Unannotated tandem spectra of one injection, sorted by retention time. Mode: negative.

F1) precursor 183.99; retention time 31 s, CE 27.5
69.01 13
89.01 43
92.83 12
97.10 10
100.85 5
108.93 27
113.06 6
124.99 13
126.07 9
131.99 10
139.02 100
140.01 23
141.18 8
152.84 5
155.13 9
165.01 72
166.13 10
167.45 7

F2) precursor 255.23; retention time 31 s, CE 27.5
112.99 3
124.07 2
179.96 2
192.23 2
193.08 7
210.07 5
210.97 12
212.23 12
229.08 3
232.96 3
235.89 8
236.92 100
238.00 11
239.01 2
241.37 2
245.40 4
246.19 2
255.03 17

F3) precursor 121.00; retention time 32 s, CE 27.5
77.00 2
121.08 100

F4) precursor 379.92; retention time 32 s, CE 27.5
158.93 11
177.06 1
180.97 1
264.10 4
279.02 1
282.11 100
283.00 10
285.17 1
317.09 1
320.87 1
351.29 1
356.67 1
357.34 2
361.11 4
362.07 16
363.05 5
370.53 1

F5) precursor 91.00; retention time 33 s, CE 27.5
59.04 6
70.98 6
88.88 6
90.97 100

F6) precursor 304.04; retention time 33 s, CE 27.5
112.92 6
146.01 15
156.96 46
198.00 2
216.01 2
241.97 10
285.20 9
286.12 100

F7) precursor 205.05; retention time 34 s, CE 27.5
124.99 100
125.97 1
130.86 1
143.07 2
160.02 1
161.03 7
186.95 78

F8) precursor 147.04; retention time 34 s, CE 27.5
129.10 100
146.97 32

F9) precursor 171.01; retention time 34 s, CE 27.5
78.88 100
96.96 2
127.04 4
152.95 3
170.91 6

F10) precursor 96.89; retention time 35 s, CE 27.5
79.02 1
97.01 100

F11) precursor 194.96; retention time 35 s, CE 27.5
96.93 5
176.99 100

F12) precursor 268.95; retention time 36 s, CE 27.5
96.94 1
171.13 100
251.04 3

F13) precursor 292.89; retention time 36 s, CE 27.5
194.99 100

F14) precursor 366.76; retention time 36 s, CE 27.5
268.90 100

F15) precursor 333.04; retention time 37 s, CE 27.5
151.00 1
152.94 100
153.91 2
170.94 2
240.98 59
241.94 2

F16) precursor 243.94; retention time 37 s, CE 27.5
96.94 50
127.97 5
145.95 100
168.08 1
180.31 1
181.29 13
181.95 28
197.28 1
198.26 2
199.56 28
224.97 2

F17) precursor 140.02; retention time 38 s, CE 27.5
78.90 100
139.91 59

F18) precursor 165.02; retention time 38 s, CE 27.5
56.97 2
75.04 7
84.99 2
99.06 2
118.97 1
128.93 34
146.91 100
164.95 10

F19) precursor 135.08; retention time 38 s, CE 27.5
75.00 20
89.02 4
90.80 5
116.94 48
134.87 100

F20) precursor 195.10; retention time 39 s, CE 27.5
74.95 2
86.96 1
99.04 5
128.99 100
140.97 2
158.96 15
177.00 39

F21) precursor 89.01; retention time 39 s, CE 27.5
88.18 16
89.09 100

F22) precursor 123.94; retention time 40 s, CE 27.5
124.05 100

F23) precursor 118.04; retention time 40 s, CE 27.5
73.97 6
89.04 1
118.07 100

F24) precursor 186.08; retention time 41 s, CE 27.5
90.94 15
91.99 28
93.06 24
115.93 14
117.02 11
118.06 11
122.00 15
123.06 12
123.94 55
135.96 9
146.02 14
146.95 47
148.05 48
149.08 14
155.04 9
166.19 48
166.97 100
168.06 44

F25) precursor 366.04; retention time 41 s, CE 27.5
119.01 3
143.09 5
160.96 4
178.98 100
180.06 4
184.09 4
184.99 27
186.03 23
270.91 4
274.99 3
276.10 11
280.17 3
280.95 5
304.02 3
305.10 4
305.98 3
320.87 5
348.18 5

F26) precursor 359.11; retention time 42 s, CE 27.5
130.92 4
142.95 6
161.01 8
170.96 8
173.03 13
178.98 100
209.00 7
220.80 8
238.78 11
242.07 9
269.17 23
272.71 9
273.80 21
275.00 5
298.80 5
314.00 5
340.12 9
341.14 18

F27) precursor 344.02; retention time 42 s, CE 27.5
163.96 100
179.00 2

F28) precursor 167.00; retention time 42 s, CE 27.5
96.01 1
123.07 1
123.93 29
166.92 100

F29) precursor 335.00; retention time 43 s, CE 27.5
166.93 100

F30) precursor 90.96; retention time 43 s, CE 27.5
58.97 2
71.03 3
89.05 2
91.03 100

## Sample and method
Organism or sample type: Rattus norvegicus
MS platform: Thermo Q Exactive Orbitrap
Run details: material: brain tissue; method: negative mode, reversed phase C18-PFP; chromatography: Reversed phase; ACE Excel 2 C18-PFP (100 x 2.1mm, 2um)
Dataset: Cocaine administration and withdrawal
